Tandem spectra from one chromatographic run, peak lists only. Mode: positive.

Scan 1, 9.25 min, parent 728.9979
117.0922 ... 184
157.1252 ... 99
175.1328 ... 253
186.1208 ... 279
215.1444 ... 159
233.1723 ... 369
244.1629 ... 105
273.1882 ... 137
291.2190 ... 101
331.2171 ... 85
389.2506 ... 245
447.2930 ... 416
505.3389 ... 250
563.3758 ... 163
564.3804 ... 93
621.4131 ... 137
679.4520 ... 86
726.0146 ... 140
726.4803 ... 155
726.5138 ... 188
727.4828 ... 100
728.9966 ... 999

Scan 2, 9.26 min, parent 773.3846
177.1107 ... 45
184.0701 ... 340
184.1284 ... 46
249.1187 ... 48
269.1356 ... 60
293.2100 ... 51
316.1109 ... 44
321.0580 ... 47
409.3622 ... 55
459.3683 ... 68
482.3525 ... 53
487.1626 ... 116
499.2269 ... 46
527.2399 ... 68
582.3854 ... 51
671.3104 ... 61
717.3163 ... 57
769.5006 ... 84
770.4473 ... 61
770.5216 ... 140
771.5221 ... 126
773.3845 ... 999

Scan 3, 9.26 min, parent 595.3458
87.0953 ... 83
93.0752 ... 96
105.0400 ... 105
139.1097 ... 134
140.1111 ... 81
157.1213 ... 174
200.1430 ... 79
221.1429 ... 85
239.1483 ... 102
243.2048 ... 79
259.0264 ... 90
301.2632 ... 104
310.3088 ... 84
465.2091 ... 134
537.2714 ... 202
538.2756 ... 100
539.2647 ... 82
539.2947 ... 94
540.2876 ... 79
592.4046 ... 99
593.3237 ... 549
595.3431 ... 999

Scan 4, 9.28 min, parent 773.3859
184.0727 ... 633
185.0794 ... 113
185.1298 ... 59
222.1003 ... 62
275.2016 ... 65
282.2836 ... 64
337.1168 ... 60
364.2264 ... 64
365.1371 ... 76
365.3388 ... 76
487.1739 ... 75
536.2968 ... 60
699.3197 ... 99
699.4166 ... 60
737.4406 ... 75
769.5228 ... 84
769.6076 ... 100
770.5272 ... 98
770.5609 ... 117
771.4623 ... 126
771.5499 ... 88
773.3851 ... 999

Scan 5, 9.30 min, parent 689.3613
108.0888 ... 50
184.0712 ... 118
197.0101 ... 162
215.0178 ... 78
217.0281 ... 60
231.1615 ... 56
233.0244 ... 65
233.0943 ... 61
261.1544 ... 68
293.1183 ... 51
395.2086 ... 60
479.2589 ... 560
480.2636 ... 77
481.2612 ... 51
497.2740 ... 185
633.3006 ... 131
634.2971 ... 59
686.4401 ... 52
686.5123 ... 61
687.3992 ... 224
687.4977 ... 164
689.3597 ... 999

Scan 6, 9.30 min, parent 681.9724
87.0466 ... 106
157.1221 ... 116
197.0071 ... 68
215.0203 ... 112
233.0287 ... 103
233.1764 ... 51
253.0730 ... 71
271.0754 ... 71
279.2272 ... 47
291.2155 ... 52
337.1042 ... 132
338.1040 ... 58
345.1550 ... 126
365.1361 ... 182
366.1396 ... 66
401.2155 ... 218
457.2823 ... 113
509.4041 ... 104
662.6076 ... 125
679.3969 ... 999
679.5035 ... 49
680.4055 ... 385

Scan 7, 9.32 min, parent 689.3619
178.9976 ... 46
184.0750 ... 70
197.0083 ... 123
227.0712 ... 48
233.0256 ... 50
262.2492 ... 39
271.0818 ... 42
396.2145 ... 41
401.2160 ... 40
423.2022 ... 62
424.2021 ... 52
479.2584 ... 219
480.2618 ... 87
497.2687 ... 193
545.3040 ... 63
551.4963 ... 48
578.2411 ... 42
633.3035 ... 50
634.3027 ... 46
687.4146 ... 135
687.4928 ... 165
689.3637 ... 999

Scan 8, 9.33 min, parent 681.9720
87.0447 ... 155
117.0882 ... 186
169.0130 ... 111
188.0326 ... 112
197.0086 ... 216
203.1283 ... 139
215.0186 ... 94
271.0764 ... 189
272.0858 ... 109
289.0897 ... 90
327.1390 ... 89
337.1013 ... 149
345.1516 ... 183
365.1319 ... 263
366.1426 ... 114
383.1975 ... 97
401.2208 ... 308
457.2799 ... 101
537.4860 ... 108
560.3768 ... 120
679.4016 ... 999
680.4084 ... 381

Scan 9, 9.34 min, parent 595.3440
140.1127 ... 36
155.1074 ... 33
165.1265 ... 23
175.1021 ... 22
179.0721 ... 21
180.9919 ... 39
235.1703 ... 23
241.0255 ... 25
257.0244 ... 61
259.0325 ... 34
309.2742 ... 204
311.2941 ... 25
421.3489 ... 29
465.2153 ... 51
473.3102 ... 23
483.2187 ... 22
539.2724 ... 122
540.2798 ... 34
541.2805 ... 23
593.3514 ... 32
593.4351 ... 29
595.3445 ... 999

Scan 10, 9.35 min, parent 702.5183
117.0928 ... 297
157.1238 ... 143
175.1337 ... 124
184.0731 ... 412
195.1447 ... 171
233.1740 ... 150
337.2727 ... 221
339.2905 ... 609
340.2953 ... 189
351.0677 ... 129
364.2626 ... 178
503.3088 ... 125
506.3403 ... 130
514.8743 ... 124
522.4410 ... 135
540.4567 ... 999
541.4723 ... 306
542.4402 ... 340
687.4861 ... 234
699.4655 ... 203
700.4995 ... 149
702.5090 ... 301

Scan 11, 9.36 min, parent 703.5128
115.0768 ... 194
117.0895 ... 128
157.1005 ... 149
157.1213 ... 123
175.1325 ... 260
184.0737 ... 152
233.1708 ... 287
273.1888 ... 213
291.2167 ... 143
339.2883 ... 421
341.2943 ... 144
365.1303 ... 131
369.0721 ... 160
540.4601 ... 999
541.4667 ... 312
542.4423 ... 200
585.4183 ... 143
674.5137 ... 173
701.3654 ... 217
701.4589 ... 164
701.5089 ... 150
703.5225 ... 437

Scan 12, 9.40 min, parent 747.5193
119.0919 ... 100
135.1167 ... 78
141.0563 ... 78
158.1026 ... 106
175.1336 ... 97
183.2057 ... 152
184.0723 ... 999
227.1969 ... 78
239.1465 ... 135
291.2028 ... 83
310.2819 ... 80
311.2890 ... 98
312.2970 ... 281
337.1043 ... 165
355.2453 ... 93
605.5386 ... 114
744.7872 ... 91
745.3872 ... 215
745.4580 ... 428
745.5090 ... 256
745.5524 ... 259
747.5218 ... 886

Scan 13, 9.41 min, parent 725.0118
115.0744 ... 535
117.0904 ... 306
159.1393 ... 376
175.1342 ... 999
185.1147 ... 402
186.1183 ... 324
195.1058 ... 233
231.1615 ... 302
233.1720 ... 741
249.1710 ... 337
291.2073 ... 349
387.2417 ... 297
445.2759 ... 311
503.3137 ... 268
560.4964 ... 252
585.4101 ... 696
721.3790 ... 552
722.5093 ... 420
723.0514 ... 262
723.3912 ... 952
723.4741 ... 726
725.0124 ... 390

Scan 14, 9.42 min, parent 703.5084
115.0741 ... 324
142.9390 ... 350
175.1347 ... 647
184.0706 ... 722
233.1748 ... 524
235.1661 ... 309
313.3013 ... 291
323.0755 ... 299
339.2869 ... 776
364.2603 ... 495
367.0680 ... 669
369.0824 ... 502
423.1265 ... 999
479.1924 ... 303
563.5017 ... 414
586.4202 ... 434
683.3885 ... 287
687.4734 ... 314
700.4557 ... 490
701.3650 ... 551
701.4387 ... 860
701.5063 ... 854

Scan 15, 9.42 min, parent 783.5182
131.0696 ... 41
146.9804 ... 47
184.0727 ... 999
222.8859 ... 41
310.2815 ... 40
311.2931 ... 69
374.7826 ... 45
529.3914 ... 45
599.5153 ... 61
600.5076 ... 85
723.4940 ... 109
780.5571 ... 54
781.4987 ... 54
781.5602 ... 98
781.6512 ... 48
783.5237 ... 373

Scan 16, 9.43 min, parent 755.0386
87.0426 ... 387
115.0742 ... 233
117.0904 ... 497
157.1212 ... 276
175.1329 ... 620
176.1350 ... 205
184.0715 ... 373
233.1726 ... 999
273.1785 ... 210
291.2191 ... 589
349.2596 ... 346
361.2813 ... 236
389.2525 ... 258
447.2864 ... 309
505.3200 ... 232
560.4999 ... 208
563.3837 ... 196
576.5023 ... 205
585.4075 ... 199
621.4155 ... 213
752.5820 ... 228
755.0342 ... 386

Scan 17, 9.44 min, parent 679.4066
137.0973 ... 50
141.0915 ... 57
183.2088 ... 61
227.1253 ... 60
229.0492 ... 49
261.2269 ... 48
267.1564 ... 49
301.6855 ... 60
337.1064 ... 119
338.1015 ... 57
347.1869 ... 49
365.1313 ... 185
366.1322 ... 80
424.2033 ... 51
479.3718 ... 55
487.3477 ... 66
570.3522 ... 48
623.3216 ... 78
662.5955 ... 51
676.3772 ... 65
677.3893 ... 248
679.3999 ... 999

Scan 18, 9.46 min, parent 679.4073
144.9973 ... 64
167.1137 ... 55
175.0720 ... 53
177.1105 ... 52
239.1687 ... 58
249.0390 ... 62
275.2010 ... 57
337.1003 ... 91
361.2440 ... 54
365.1288 ... 184
365.1689 ... 67
366.1410 ... 126
367.0659 ... 101
387.2407 ... 89
399.2144 ... 63
409.1979 ... 56
510.3042 ... 55
537.4878 ... 95
623.3383 ... 78
677.3915 ... 328
677.4627 ... 72
679.3987 ... 999

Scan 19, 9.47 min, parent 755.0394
117.0906 ... 619
157.1019 ... 224
157.1198 ... 239
175.1322 ... 879
186.1220 ... 378
215.1457 ... 469
233.1736 ... 999
244.1642 ... 247
273.1826 ... 182
291.2127 ... 262
313.2020 ... 196
349.2565 ... 200
367.2735 ... 172
389.2485 ... 279
407.2947 ... 181
447.2954 ... 367
465.3342 ... 187
505.3289 ... 319
560.4987 ... 195
563.3721 ... 309
737.4958 ... 327
755.0318 ... 279

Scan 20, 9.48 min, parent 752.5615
117.0902 ... 726
157.1216 ... 408
175.1315 ... 928
176.1383 ... 181
186.1237 ... 321
233.1752 ... 999
234.1751 ... 172
273.1827 ... 346
291.2145 ... 466
349.2559 ... 312
367.2700 ... 214
389.2493 ... 250
390.2487 ... 173
407.2959 ... 273
408.3087 ... 200
425.3135 ... 212
447.2863 ... 386
465.3460 ... 169
505.3370 ... 360
563.3766 ... 372
621.4138 ... 216
737.5014 ... 268

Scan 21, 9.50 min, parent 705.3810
117.0934 ... 58
157.1243 ... 57
184.0760 ... 145
215.1597 ... 46
233.1760 ... 133
313.0120 ... 48
322.0549 ... 47
337.2250 ... 67
339.2861 ... 160
340.2886 ... 208
361.1587 ... 76
364.2553 ... 56
365.1298 ... 155
370.0884 ... 45
387.2358 ... 62
476.2400 ... 137
681.5049 ... 49
702.4409 ... 164
702.9611 ... 81
703.4479 ... 87
703.5187 ... 136
705.3790 ... 999

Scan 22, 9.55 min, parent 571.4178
95.0977 ... 60
133.0980 ... 44
193.1446 ... 43
197.1309 ... 46
199.0769 ... 45
209.1160 ... 39
211.0976 ... 36
217.1055 ... 60
233.0903 ... 37
255.1355 ... 35
301.2007 ... 62
311.2881 ... 46
313.2724 ... 43
341.2809 ... 37
397.2816 ... 58
430.3366 ... 48
539.4286 ... 41
555.4397 ... 39
568.4430 ... 53
569.3433 ... 74
569.4863 ... 40
571.4172 ... 999

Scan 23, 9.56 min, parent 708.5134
117.0897 ... 381
157.1222 ... 330
184.0741 ... 999
233.1719 ... 356
261.1716 ... 348
292.2154 ... 256
319.2201 ... 240
345.2370 ... 246
365.1336 ... 783
366.1490 ... 244
371.2574 ... 266
409.2645 ... 234
632.9358 ... 248
651.3281 ... 328
704.5239 ... 278
705.3807 ... 632
705.4495 ... 358
705.5297 ... 270
706.1562 ... 781
706.3835 ... 663
706.4615 ... 371
706.8095 ... 294

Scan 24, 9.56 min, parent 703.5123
157.1233 ... 89
175.1339 ... 74
233.1706 ... 103
295.0066 ... 384
313.0184 ... 906
314.0206 ... 151
339.2893 ... 176
351.0625 ... 120
365.1319 ... 95
369.0800 ... 999
370.0819 ... 199
425.1408 ... 927
426.1410 ... 167
427.1476 ... 80
481.2080 ... 654
482.2082 ... 169
555.2784 ... 149
561.5211 ... 85
611.3388 ... 264
701.4288 ... 107
701.4788 ... 119
701.5275 ... 95

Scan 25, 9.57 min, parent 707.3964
223.0179 ... 12
295.0055 ... 26
296.0125 ... 16
297.0159 ... 17
313.0156 ... 16
314.0223 ... 12
315.0258 ... 19
333.0374 ... 13
365.1352 ... 23
389.0981 ... 11
505.2709 ... 12
533.2675 ... 21
577.2614 ... 49
595.2686 ... 31
607.3442 ... 20
633.3232 ... 12
651.3331 ... 129
651.4771 ... 11
652.3365 ... 57
653.3482 ... 11
705.3849 ... 29
707.3973 ... 999

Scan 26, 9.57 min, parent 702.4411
177.0217 ... 40
223.0227 ... 165
249.0016 ... 105
251.0188 ... 60
267.0141 ... 146
295.0085 ... 999
296.0107 ... 161
313.0187 ... 723
314.0214 ... 86
351.0661 ... 58
369.0830 ... 205
370.0866 ... 51
425.1419 ... 115
481.2123 ... 58
702.4481 ... 62

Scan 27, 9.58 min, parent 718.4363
184.0715 ... 302
189.1152 ... 355
237.0010 ... 417
239.0170 ... 849
239.0883 ... 403
255.0104 ... 612
264.9985 ... 605
267.0861 ... 558
283.0111 ... 335
293.0675 ... 384
310.9998 ... 440
323.1485 ... 444
329.0091 ... 433
367.0591 ... 364
367.1347 ... 880
395.1343 ... 434
423.2034 ... 999
424.2066 ... 327
451.1958 ... 320
497.2717 ... 406
525.2687 ... 602
526.2714 ... 376

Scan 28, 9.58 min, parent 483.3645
95.0892 ... 73
107.0872 ... 70
113.0959 ... 69
121.0690 ... 63
123.0788 ... 167
133.0954 ... 60
135.1109 ... 80
153.1256 ... 73
167.0705 ... 56
176.1528 ... 63
187.0347 ... 117
195.0618 ... 84
227.1263 ... 72
233.1205 ... 44
368.3409 ... 54
381.2819 ... 50
382.3235 ... 54
424.3240 ... 79
481.2624 ... 50
481.3638 ... 174
483.3686 ... 999

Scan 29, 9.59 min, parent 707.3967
113.0608 ... 44
184.0723 ... 26
296.0074 ... 27
314.0176 ... 29
315.0205 ... 37
333.0383 ... 62
334.0384 ... 23
365.1342 ... 102
366.1364 ... 21
389.1027 ... 29
448.2997 ... 18
533.2725 ... 24
539.2842 ... 48
540.2834 ... 24
577.2627 ... 69
595.2789 ... 20
651.3362 ... 148
652.3334 ... 63
653.3328 ... 28
705.3720 ... 68
705.4491 ... 42
707.3956 ... 999

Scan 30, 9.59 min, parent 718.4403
101.0606 ... 519
184.0734 ... 453
237.0042 ... 546
239.0196 ... 450
293.0621 ... 346
295.1577 ... 439
311.0033 ... 427
311.0775 ... 409
323.1436 ... 622
329.0141 ... 703
337.1015 ... 590
339.0670 ... 634
347.0265 ... 352
349.1259 ... 662
385.0668 ... 447
423.1983 ... 999
441.2074 ... 379
525.2682 ... 536
531.3698 ... 516
715.4968 ... 368
715.5202 ... 385
716.4815 ... 358

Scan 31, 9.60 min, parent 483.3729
119.0847 ... 66
123.1174 ... 63
151.1130 ... 46
163.1156 ... 65
165.0535 ... 40
166.0910 ... 44
167.1067 ... 63
203.1806 ... 53
212.1532 ... 54
243.1755 ... 60
271.1671 ... 57
273.2433 ... 42
285.2551 ... 39
365.2790 ... 54
406.2955 ... 41
425.3017 ... 53
439.2097 ... 40
480.3725 ... 39
481.3597 ... 126
483.3722 ... 999

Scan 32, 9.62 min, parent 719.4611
184.0753 ... 298
211.0225 ... 159
237.0035 ... 317
255.0164 ... 147
264.9986 ... 360
283.0063 ... 320
311.0799 ... 295
323.1461 ... 166
333.0342 ... 230
337.1071 ... 190
339.0693 ... 182
339.1398 ... 203
367.1360 ... 300
368.1463 ... 170
413.1401 ... 156
423.2017 ... 156
525.2666 ... 215
526.2751 ... 179
531.3625 ... 176
667.3275 ... 574
717.5396 ... 190
719.4683 ... 999

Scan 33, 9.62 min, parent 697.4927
133.0830 ... 47
159.1392 ... 56
227.1274 ... 49
509.3908 ... 64
564.3762 ... 43
694.4565 ... 106
694.5334 ... 49
695.3946 ... 999
695.5352 ... 46

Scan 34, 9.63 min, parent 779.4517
95.0900 ... 102
140.0735 ... 104
146.9782 ... 431
147.1089 ... 107
176.1500 ... 102
184.0700 ... 121
305.2447 ... 112
337.1041 ... 159
389.3137 ... 134
575.4896 ... 166
577.5133 ... 146
599.5015 ... 558
707.3998 ... 152
723.3832 ... 122
723.4335 ... 107
723.4865 ... 328
742.4464 ... 105
777.4036 ... 195
777.4544 ... 242
777.5638 ... 165
777.5984 ... 113
779.4539 ... 999

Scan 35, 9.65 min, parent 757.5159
117.0939 ... 146
175.1329 ... 168
184.0728 ... 999
185.1168 ... 169
186.1203 ... 236
294.2482 ... 134
315.2887 ... 148
329.1938 ... 167
376.3310 ... 131
387.2346 ... 129
389.2474 ... 117
435.1293 ... 129
445.2823 ... 113
461.2911 ... 129
561.4882 ... 124
576.4996 ... 255
577.5013 ... 206
621.4128 ... 114
754.5446 ... 214
755.5552 ... 627
755.6128 ... 127
757.5148 ... 787

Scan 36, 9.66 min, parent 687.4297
179.0312 ... 144
195.0274 ... 76
207.0286 ... 89
223.0218 ... 198
225.0404 ... 254
248.9958 ... 63
251.0205 ... 85
267.0197 ... 179
269.0319 ... 106
283.0032 ... 63
295.0070 ... 439
297.0251 ... 979
298.0278 ... 301
301.0202 ... 144
313.0191 ... 237
315.0352 ... 999
316.0354 ... 172
341.1576 ... 61
369.0752 ... 72
371.0972 ... 126
425.1387 ... 109
427.1663 ... 92

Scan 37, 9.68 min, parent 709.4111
579.2779 ... 53
651.3337 ... 55
652.3396 ... 21
653.3482 ... 87
654.3454 ... 26
707.3957 ... 397
709.4111 ... 999

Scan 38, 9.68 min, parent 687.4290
179.0343 ... 87
207.0302 ... 93
223.0228 ... 82
225.0394 ... 315
248.9985 ... 63
251.0167 ... 122
255.0102 ... 107
267.0103 ... 41
269.0271 ... 134
279.0144 ... 51
295.0096 ... 112
297.0233 ... 999
298.0291 ... 115
301.0142 ... 124
315.0344 ... 624
316.0355 ... 106
371.0973 ... 93
427.1561 ... 43
685.4876 ... 55

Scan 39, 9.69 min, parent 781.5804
117.0897 ... 288
157.1218 ... 625
175.1314 ... 945
184.0716 ... 225
186.1224 ... 534
215.1446 ... 274
233.1739 ... 999
251.1851 ... 204
291.2190 ... 207
302.2044 ... 256
313.1958 ... 197
349.2574 ... 201
367.2666 ... 199
371.2471 ... 216
389.2507 ... 421
407.2958 ... 190
425.3074 ... 234
447.2956 ... 223
465.3396 ... 204
523.3894 ... 195
779.4561 ... 292
781.5750 ... 284

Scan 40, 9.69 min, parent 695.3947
83.0652 ... 42
109.1024 ... 84
125.0948 ... 53
189.1112 ... 60
230.0349 ... 50
325.1944 ... 54
361.2352 ... 52
389.1151 ... 51
399.2272 ... 72
419.2013 ... 69
463.1896 ... 56
593.3300 ... 80
594.3378 ... 72
595.3516 ... 51
621.3205 ... 71
622.3344 ... 49
639.3356 ... 69
640.3241 ... 42
680.4514 ... 47
692.4753 ... 122
693.5076 ... 125
695.3956 ... 999

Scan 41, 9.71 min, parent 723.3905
267.0818 ... 9
287.0272 ... 9
323.1483 ... 7
333.0391 ... 18
337.1049 ... 18
389.0937 ... 12
413.2582 ... 9
423.2000 ... 12
424.2007 ... 15
425.2042 ... 7
555.2068 ... 13
593.2593 ... 14
593.3254 ... 9
599.4273 ... 7
611.2705 ... 47
612.2686 ... 14
667.3297 ... 171
668.3303 ... 39
669.3308 ... 12
721.4059 ... 25
721.5021 ... 19
723.3903 ... 999

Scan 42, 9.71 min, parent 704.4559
225.0375 ... 80
249.0026 ... 124
251.0177 ... 49
267.0136 ... 97
269.0273 ... 52
295.0076 ... 226
296.0109 ... 43
297.0230 ... 999
298.0259 ... 131
313.0191 ... 153
315.0338 ... 984
316.0364 ... 94
323.0759 ... 51
333.0414 ... 44
337.1024 ... 90
369.0843 ... 51
371.0962 ... 273
425.1409 ... 50
427.1555 ... 123
483.2234 ... 44
651.3322 ... 122
652.3401 ... 42

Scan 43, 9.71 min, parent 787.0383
157.1210 ... 146
175.1299 ... 179
184.0720 ... 571
186.1232 ... 117
215.1457 ... 176
233.1750 ... 149
244.1659 ... 198
273.1881 ... 110
291.2140 ... 150
389.2499 ... 182
393.2965 ... 203
394.2957 ... 176
447.2892 ... 214
505.3353 ... 140
563.3727 ... 212
621.4108 ... 131
679.4597 ... 148
737.5074 ... 135
784.0585 ... 105
784.5537 ... 195
785.0696 ... 225
787.0374 ... 999

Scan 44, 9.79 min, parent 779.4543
115.0750 ... 400
117.0916 ... 575
118.0959 ... 107
157.1228 ... 244
159.1393 ... 122
166.1279 ... 80
175.1329 ... 460
176.1353 ... 114
215.1636 ... 80
224.1692 ... 73
233.1736 ... 405
291.2126 ... 149
389.2435 ... 152
407.2997 ... 87
425.3090 ... 179
447.2876 ... 113
505.3431 ... 77
563.3768 ... 115
621.4178 ... 113
679.4642 ... 80
737.5192 ... 100
779.4539 ... 999

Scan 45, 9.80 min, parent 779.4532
99.0819 ... 78
115.0735 ... 93
117.0916 ... 282
157.1224 ... 170
173.1167 ... 67
175.1337 ... 477
231.1666 ... 63
233.1740 ... 290
234.1754 ... 74
291.2138 ... 137
309.2258 ... 62
349.2536 ... 70
367.2643 ... 62
389.2529 ... 61
447.2902 ... 63
483.3590 ... 63
505.3364 ... 108
563.3696 ... 86
621.4179 ... 100
679.4594 ... 110
737.4976 ... 62
779.4546 ... 999

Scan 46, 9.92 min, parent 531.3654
81.0694 ... 305
99.0777 ... 266
121.1028 ... 288
123.0378 ... 310
141.0525 ... 272
142.9396 ... 370
147.0433 ... 796
149.0939 ... 255
162.1367 ... 252
167.1073 ... 425
175.1129 ... 274
192.1153 ... 252
203.1740 ... 263
205.0803 ... 250
209.1140 ... 999
210.1304 ... 236
312.2628 ... 241
313.2598 ... 228
485.3654 ... 239
486.3678 ... 241
529.3668 ... 431
531.3710 ... 672

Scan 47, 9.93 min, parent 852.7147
141.1617 ... 68
147.0849 ... 53
165.1276 ... 60
181.1947 ... 57
183.2086 ... 107
195.1337 ... 72
247.2031 ... 62
265.0844 ... 56
283.2604 ... 999
284.2642 ... 250
309.2458 ... 53
315.2874 ... 81
329.3064 ... 73
330.2602 ... 58
413.1993 ... 57
423.3211 ... 70
439.2825 ... 53
533.4160 ... 68
535.3953 ... 63
849.6127 ... 89
850.5790 ... 77
852.7137 ... 348

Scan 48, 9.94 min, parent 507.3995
95.0538 ... 57
131.0929 ... 70
221.1158 ... 43
223.0849 ... 43
223.1296 ... 999
224.1361 ... 74
225.1342 ... 42
249.1384 ... 42
312.2915 ... 70
366.2237 ... 43
487.3399 ... 43
504.3434 ... 59
505.3362 ... 52
505.4296 ... 68
507.3969 ... 211

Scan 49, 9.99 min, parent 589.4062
123.0804 ... 53
123.1151 ... 57
134.0909 ... 66
159.1148 ... 55
189.0859 ... 62
196.1203 ... 55
223.0955 ... 84
283.2730 ... 53
293.2007 ... 60
305.1410 ... 63
307.1774 ... 60
321.1624 ... 58
333.1649 ... 128
335.1720 ... 89
365.1303 ... 79
431.3112 ... 95
533.3748 ... 135
572.4029 ... 60
586.4240 ... 56
587.4159 ... 196
587.5358 ... 110
589.4036 ... 999

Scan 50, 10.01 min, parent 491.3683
89.0590 ... 63
135.0486 ... 46
149.0942 ... 40
159.1205 ... 53
161.0961 ... 39
189.0896 ... 48
207.0600 ... 51
209.1147 ... 105
210.1107 ... 44
231.0960 ... 59
231.1416 ... 41
235.1325 ... 299
236.1365 ... 80
269.2113 ... 41
307.1067 ... 49
311.2492 ... 53
363.1729 ... 36
366.1396 ... 41
386.8842 ... 39
455.3424 ... 46
489.3069 ... 42
491.3682 ... 999

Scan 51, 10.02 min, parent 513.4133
95.0487 ... 64
99.0446 ... 70
111.0748 ... 47
125.0581 ... 53
129.0926 ... 63
133.0976 ... 39
135.1187 ... 49
140.0774 ... 54
149.0915 ... 56
165.1239 ... 58
195.0963 ... 64
209.1226 ... 98
233.1158 ... 41
236.1790 ... 59
259.2103 ... 51
306.2093 ... 45
323.2960 ... 48
363.1887 ... 39
449.1551 ... 46
495.4060 ... 56
511.4246 ... 86
513.4125 ... 999

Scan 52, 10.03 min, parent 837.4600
109.1040 ... 51
157.1300 ... 41
263.1566 ... 41
281.1087 ... 38
293.2114 ... 37
309.2764 ... 174
310.2746 ... 103
311.2796 ... 43
350.2210 ... 42
365.1389 ... 37
429.2945 ... 37
447.2929 ... 42
485.3687 ... 43
517.3751 ... 41
611.4817 ... 38
775.5518 ... 38
781.3829 ... 49
834.4598 ... 44
834.5889 ... 109
835.4703 ... 80
835.5797 ... 55
837.4593 ... 999

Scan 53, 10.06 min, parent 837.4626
90.9830 ... 108
117.0914 ... 150
139.0719 ... 84
141.1245 ... 88
175.1327 ... 102
179.1401 ... 79
221.0670 ... 84
234.1817 ... 82
305.1727 ... 101
309.2777 ... 578
310.2829 ... 212
337.2426 ... 104
441.3399 ... 94
465.3376 ... 112
525.3573 ... 86
533.3829 ... 116
822.5529 ... 83
833.4564 ... 88
833.5671 ... 185
834.6231 ... 147
835.4928 ... 375
837.4584 ... 999

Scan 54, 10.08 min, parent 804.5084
117.0907 ... 357
157.1213 ... 144
175.1308 ... 122
233.1748 ... 303
269.0229 ... 97
283.2614 ... 300
313.0177 ... 164
325.0866 ... 103
335.1485 ... 144
341.0146 ... 999
342.0125 ... 149
359.0218 ... 660
397.0748 ... 152
415.0849 ... 363
447.2914 ... 141
453.1364 ... 180
471.1622 ... 159
472.1561 ... 209
527.2179 ... 371
736.5396 ... 153
737.5195 ... 111
801.5519 ... 120

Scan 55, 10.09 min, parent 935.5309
117.0878 ... 70
134.1225 ... 70
150.0545 ... 109
175.1338 ... 83
191.1461 ... 86
216.0897 ... 83
217.1295 ... 76
225.1456 ... 74
251.1904 ... 131
391.0713 ... 69
421.2487 ... 70
429.3200 ... 71
449.0779 ... 77
477.2861 ... 81
521.3828 ... 86
792.6036 ... 78
836.5858 ... 70
931.6746 ... 152
932.6880 ... 109
933.5128 ... 490
933.7352 ... 74
935.5314 ... 999

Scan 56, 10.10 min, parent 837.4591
117.0926 ... 31
135.1121 ... 12
175.1299 ... 18
221.1405 ... 14
277.2154 ... 11
291.2318 ... 29
309.2798 ... 99
365.1433 ... 14
395.3492 ... 11
429.3653 ... 13
537.2648 ... 17
538.2767 ... 19
539.2873 ... 13
640.3430 ... 30
781.3914 ... 38
782.4061 ... 18
819.5451 ... 12
834.6068 ... 11
834.7136 ... 14
835.4777 ... 172
835.5930 ... 27
837.4569 ... 999

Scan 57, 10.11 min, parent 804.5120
117.0909 ... 344
140.1198 ... 153
192.1621 ... 131
233.1764 ... 210
283.2616 ... 999
295.0042 ... 164
341.0140 ... 632
342.0129 ... 259
355.0254 ... 273
359.0241 ... 518
371.2548 ... 137
390.2503 ... 173
397.0755 ... 158
415.0808 ... 285
471.1523 ... 197
503.2963 ... 192
527.1993 ... 283
800.5327 ... 318
801.0493 ... 324
801.5389 ... 360
802.5186 ... 165
802.5399 ... 171

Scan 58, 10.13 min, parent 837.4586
117.0893 ... 24
157.1221 ... 17
175.1422 ... 15
233.1716 ... 34
267.1791 ... 14
291.2294 ... 21
309.1966 ... 16
309.2796 ... 64
310.2793 ... 31
337.1048 ... 16
407.3046 ... 15
447.2930 ... 14
505.3493 ... 17
521.3500 ... 19
639.3264 ... 16
781.4152 ... 41
783.4065 ... 21
833.4705 ... 20
834.7150 ... 38
835.4829 ... 192
835.7191 ... 21
837.4613 ... 999

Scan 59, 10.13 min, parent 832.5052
279.0834 ... 119
309.2751 ... 599
310.2812 ... 126
335.1511 ... 126
351.0734 ... 169
355.0251 ... 94
367.0315 ... 151
407.1313 ... 111
435.2054 ... 172
437.2185 ... 154
481.2057 ... 309
482.2163 ... 131
509.1935 ... 159
509.2695 ... 141
537.2659 ... 970
538.2737 ... 260
583.2804 ... 96
611.3386 ... 254
639.3370 ... 999
640.3397 ... 309
641.3490 ... 194
829.6146 ... 113

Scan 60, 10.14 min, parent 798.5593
117.0921 ... 433
157.1216 ... 396
175.1282 ... 223
200.1190 ... 227
203.1282 ... 586
215.1607 ... 180
261.1677 ... 247
355.0295 ... 999
389.2492 ... 205
411.0894 ... 704
429.0960 ... 191
467.1540 ... 358
468.1555 ... 223
485.1569 ... 236
541.2270 ... 507
597.2904 ... 344
618.5724 ... 184
727.4222 ... 212
780.6260 ... 200
795.5704 ... 375
795.6281 ... 233
796.5861 ... 306

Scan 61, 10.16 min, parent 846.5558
117.0885 ... 136
271.1445 ... 73
355.0265 ... 999
356.0289 ... 149
389.2490 ... 88
409.0801 ... 136
411.0898 ... 328
429.1008 ... 112
447.2899 ... 96
448.2982 ... 146
467.1659 ... 126
485.1647 ... 146
541.2230 ... 168
598.2782 ... 105
770.3580 ... 71
795.5472 ... 104
815.5720 ... 86
843.5638 ... 108
843.6217 ... 100
844.0721 ... 73
844.5807 ... 813
846.5685 ... 187

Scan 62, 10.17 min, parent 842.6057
117.0916 ... 251
157.1234 ... 374
175.1323 ... 800
206.1369 ... 283
215.1441 ... 228
233.1746 ... 692
244.1652 ... 304
270.7128 ... 320
273.1818 ... 251
360.2480 ... 199
365.1267 ... 271
447.2919 ... 312
505.3332 ... 355
838.4678 ... 723
839.4596 ... 999
839.5790 ... 246
839.6520 ... 373
840.1393 ... 256
840.4591 ... 225
840.6068 ... 318
840.6472 ... 360
842.5995 ... 929

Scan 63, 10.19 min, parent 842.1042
115.0741 ... 306
117.0912 ... 811
157.1212 ... 377
175.1322 ... 999
186.1224 ... 441
215.1450 ... 430
233.1729 ... 730
244.1671 ... 387
273.1918 ... 344
291.2155 ... 331
302.2034 ... 317
349.2580 ... 342
389.2610 ... 279
407.2975 ... 353
447.2928 ... 304
505.3367 ... 244
563.3842 ... 262
621.4210 ... 243
679.4650 ... 250
838.4666 ... 255
839.6309 ... 435
842.1048 ... 506

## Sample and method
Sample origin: Homo sapiens
Mass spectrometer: maXis
Study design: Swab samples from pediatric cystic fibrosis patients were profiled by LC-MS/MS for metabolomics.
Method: maXis LC-MS/MS
Clinical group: pediatric cystic fibrosis
Data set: Pediatric CF samples
